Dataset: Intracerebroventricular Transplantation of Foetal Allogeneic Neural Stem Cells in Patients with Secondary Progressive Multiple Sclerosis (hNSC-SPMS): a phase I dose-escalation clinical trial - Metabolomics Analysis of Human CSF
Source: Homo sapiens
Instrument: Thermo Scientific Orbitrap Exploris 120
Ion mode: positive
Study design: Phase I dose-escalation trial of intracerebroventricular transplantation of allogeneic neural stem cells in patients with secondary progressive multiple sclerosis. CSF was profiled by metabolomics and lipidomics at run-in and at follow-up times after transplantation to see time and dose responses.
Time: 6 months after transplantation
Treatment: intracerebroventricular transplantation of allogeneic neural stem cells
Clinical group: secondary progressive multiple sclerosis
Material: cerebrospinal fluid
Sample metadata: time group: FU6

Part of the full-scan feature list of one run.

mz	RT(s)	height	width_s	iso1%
431.9172	151	9.5e4	5	-
113.9638	151	7.8e4	5	-
636.1481	151	6.8e4	5	-
706.1741	151	5.9e4	1	-
88.1122	151	5.7e4	5	-
666.4170	151	5.6e4	1	-
639.4090	151	4.2e4	1	-
701.1383	151	3.9e4	2	-
113.0711	151	6.9e5	1	5
124.0871	151	6.4e5	1	-
83.0605	151	4.5e5	1	-
87.0918	151	2.3e5	1	-
679.4609	151	1.8e5	1	30
101.0712	151	1.3e5	1	-
674.5053	151	1.0e5	2	-
399.2719	151	8.4e4	1	-
355.2456	151	8.2e4	1	-
100.0759	151	6.9e4	5	-
501.1078	151	6.1e4	2	-
644.9055	151	6.1e4	1	-
612.2002	152	2.2e5	3	53
431.0681	152	2.0e5	3	27
628.1953	152	2.0e5	6	48
449.0788	152	1.7e5	1	23
593.1581	152	1.1e5	3	47
352.8976	152	1.1e5	5	-
471.0608	152	1.1e5	1	37
778.2315	152	7.8e4	5	-
579.2752	152	5.9e4	1	-
595.3823	152	5.8e4	1	-
522.1499	152	5.8e4	4	-
906.8264	152	5.7e4	5	-
927.2502	152	5.2e4	5	-
926.2492	152	5.1e4	5	-
944.5584	152	4.5e4	5	-
166.0975	152	4.1e4	3	-
123.9645	152	6.2e5	6	-
781.1882	152	3.1e5	5	74
635.4347	152	1.7e5	1	41
617.1556	152	1.6e5	3	54
